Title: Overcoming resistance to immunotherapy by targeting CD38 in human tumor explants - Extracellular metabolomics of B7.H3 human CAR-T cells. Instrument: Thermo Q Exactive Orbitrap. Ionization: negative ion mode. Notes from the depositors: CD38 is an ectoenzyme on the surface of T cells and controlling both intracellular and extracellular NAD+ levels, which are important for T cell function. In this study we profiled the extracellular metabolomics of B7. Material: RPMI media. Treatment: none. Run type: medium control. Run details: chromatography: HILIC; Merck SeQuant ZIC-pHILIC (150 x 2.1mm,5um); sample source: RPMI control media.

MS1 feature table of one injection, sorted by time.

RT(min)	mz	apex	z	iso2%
7.69	178.051	3.2e5	-	-
7.69	303.984	2.9e5	-	-
7.69	287.969	2.5e5	-	-
7.69	320.044	2.5e5	-	-
7.71	218.035	1.5e6	-	-
7.71	194.906	1.5e6	-	-
7.71	154.947	9.5e5	-	-
7.71	232.924	8.4e5	-	-
7.71	305.032	6.4e5	-	-
7.71	198.954	5.9e5	-	-
7.71	232.050	5.9e5	-	-
7.71	393.092	5.7e5	-	-
7.71	203.037	3.3e5	-	-
7.71	391.069	2.5e5	-	-
7.73	278.068	7.8e5	-	-
7.73	328.048	4.0e5	-	-
7.73	249.042	3.0e5	-	-
7.75	406.062	5.3e5	-	-
7.75	345.083	2.7e5	-	-
7.76	142.014	1.4e6	-	-
7.76	300.039	1.3e6	-	-
7.76	304.048	9.5e5	-	-
7.76	294.009	3.6e5	-	-
7.76	303.052	3.1e5	-	-
7.76	196.061	2.9e5	-	-
7.76	371.987	2.8e5	-	-
7.76	224.002	2.6e5	-	-
7.78	364.001	4.5e5	-	-
7.78	405.080	3.5e5	-	-
7.78	364.052	2.7e5	-	-
7.80	381.078	6.6e5	-	-
7.80	107.036	5.8e5	-	-
7.80	460.090	2.8e5	-	-
7.82	382.062	6.4e5	-	-
7.82	330.046	6.3e5	-	-
7.82	387.056	5.2e5	-	-
7.82	322.077	4.0e5	-	-
7.82	122.976	3.3e5	-	-
7.84	233.030	2.3e6	-	-
7.84	235.045	5.9e5	-	-
7.84	402.085	3.9e5	-	-
7.86	170.997	1.9e6	-	-
7.86	439.090	1.1e6	-	-
7.86	360.011	6.5e5	-	-
7.86	371.046	5.4e5	-	-
7.86	397.042	4.5e5	-	-
7.86	222.098	3.5e5	-	-
7.86	394.099	3.2e5	-	-
7.88	71.014	2.3e6	-	-
7.88	397.116	4.6e5	-	-
7.88	127.999	4.5e5	-	-
7.88	242.051	4.3e5	-	-
7.90	361.007	2.6e6	1	7
7.90	187.024	2.2e6	1	-
7.90	421.079	1.7e6	1	-
7.90	448.114	1.4e6	-	-
7.90	261.109	1.3e6	-	-
7.90	103.999	9.6e5	-	-
7.90	549.055	9.1e5	-	-
7.90	465.106	5.4e5	-	-
7.90	571.075	4.8e5	-	-
7.90	420.083	4.3e5	-	-
7.90	365.090	3.6e5	-	-
7.90	290.051	3.4e5	-	-
7.90	360.130	3.3e5	-	-
7.90	478.100	2.9e5	-	-
7.92	227.078	6.1e5	-	-
7.92	115.020	4.2e5	-	-
7.92	327.038	3.5e5	-	-
7.92	572.078	3.4e5	-	-
7.92	348.062	2.8e5	-	-
7.92	531.127	2.7e5	-	-
7.92	438.093	2.6e5	-	-
7.94	378.072	1.6e6	-	-
7.94	151.996	1.2e6	-	-
7.94	317.051	9.3e5	-	-
7.94	350.090	7.3e5	-	-
7.94	548.059	5.6e5	-	-
7.94	347.078	5.6e5	-	-
7.94	288.053	5.4e5	-	-
7.94	377.072	5.1e5	-	-
7.94	573.075	4.8e5	-	-
7.94	449.157	3.7e5	-	-
7.94	389.056	3.7e5	-	-
7.96	119.035	2.4e6	-	-
7.96	282.033	2.2e6	-	-
7.96	348.074	2.2e6	-	-
7.96	468.104	1.8e6	-	-
7.96	278.981	1.3e6	-	-
7.96	277.073	1.2e6	-	-
7.96	205.052	1.2e6	-	-
7.96	364.069	9.1e5	-	-
7.96	481.117	8.5e5	-	-
7.96	131.018	8.5e5	-	-
7.96	231.062	6.7e5	-	-
7.96	307.084	6.2e5	-	-
7.96	116.928	6.0e5	-	-
7.96	229.035	5.7e5	-	-
7.96	480.120	4.8e5	-	-
7.96	192.040	3.9e5	-	-
7.96	204.056	3.1e5	-	-
7.96	309.063	2.7e5	-	-
7.96	435.095	2.5e5	-	-
7.98	547.168	1.2e6	1	-
7.98	153.017	1.2e6	-	-
7.98	367.086	1.2e6	-	-
7.98	162.041	1.0e6	-	-
7.98	180.059	7.5e5	-	-
7.98	422.111	5.4e5	-	-
7.98	320.079	5.0e5	-	-
7.98	472.081	3.8e5	-	-
7.98	72.993	3.6e5	-	-
7.98	269.087	3.3e5	-	-
7.98	546.171	2.9e5	-	-
7.98	657.151	2.8e5	-	-
7.98	367.293	2.6e5	-	-
7.99	394.080	1.8e6	-	-
7.99	337.094	1.4e6	-	-
7.99	445.082	1.1e6	1	-
7.99	308.098	8.1e5	-	-
7.99	481.100	7.6e5	-	-
7.99	187.042	6.8e5	-	-
7.99	580.130	5.3e5	-	-
7.99	447.095	3.4e5	-	-
7.99	423.095	3.0e5	-	-
7.99	353.156	2.5e5	-	-
8.01	293.051	1.4e6	1	-
8.01	149.045	1.3e6	-	-
8.01	463.092	9.6e5	-	-
8.01	553.160	6.1e5	-	-
8.01	336.098	5.0e5	-	-
8.01	91.778	4.4e5	-	-
8.01	396.095	4.3e5	-	-
8.01	359.120	3.9e5	-	-
8.01	204.051	2.7e5	-	-
8.01	305.000	2.6e5	-	-
8.03	215.032	2.6e6	-	-
8.03	85.029	1.7e6	-	-
8.03	125.024	1.6e6	1	-
8.03	397.079	1.5e6	1	-
8.03	165.040	1.2e6	-	-
8.03	217.029	8.7e5	-	-
8.03	83.014	6.0e5	-	-
8.03	234.061	6.0e5	-	-
8.03	616.087	5.6e5	-	-
8.03	396.083	4.8e5	-	-
8.03	434.110	4.7e5	-	-
8.03	284.039	3.9e5	-	-
8.05	323.062	2.9e6	1	-
8.05	272.088	2.8e6	-	-
8.05	131.035	2.4e6	-	-
8.05	135.045	2.1e6	-	-
8.05	471.078	2.1e6	-	-
8.05	403.060	1.7e6	-	-
8.05	367.069	1.6e6	-	-
8.05	492.103	1.5e6	-	-
8.05	377.088	1.4e6	-	-
8.05	470.082	1.2e6	-	-
8.05	511.110	8.0e5	1	-
8.05	367.136	6.1e5	-	-
8.05	510.130	5.7e5	-	-
8.05	411.094	5.3e5	-	-
8.05	450.104	5.2e5	-	-
8.05	115.040	5.1e5	-	-
8.05	366.073	5.1e5	-	-
8.05	395.100	4.6e5	-	-
8.05	124.040	4.4e5	-	-
8.05	171.041	4.2e5	-	-
8.05	444.085	4.1e5	-	-
8.05	148.991	3.8e5	-	-
8.05	335.079	3.6e5	-	-
8.05	395.084	3.3e5	-	-
8.05	371.083	3.2e5	-	-
8.05	393.102	3.2e5	-	-
8.05	338.098	2.9e5	-	-
8.05	392.102	2.6e5	-	-
8.07	352.105	2.8e6	1	-
8.07	349.058	1.2e6	-	-
8.07	141.019	9.6e5	-	-
8.07	96.977	8.7e5	-	-
8.07	393.083	7.1e5	-	-
8.07	351.109	6.1e5	-	-
8.07	209.030	4.1e5	-	-
8.07	349.094	3.6e5	-	-
8.07	352.093	3.5e5	-	-
8.07	276.077	3.3e5	-	-
8.07	659.130	3.3e5	-	-
8.07	273.025	3.2e5	-	-
8.07	158.061	3.0e5	-	-
8.07	190.087	2.8e5	-	-
8.07	491.084	2.6e5	-	-
8.09	351.057	7.4e5	-	-
8.09	511.128	6.5e5	1	-
8.09	277.086	5.8e5	-	-
8.09	285.025	5.2e5	-	-
8.09	365.073	3.6e5	-	-
8.09	453.105	2.8e5	-	-
8.09	256.236	2.6e5	-	-
8.11	359.042	1.7e6	1	-
8.11	262.056	7.1e5	-	-
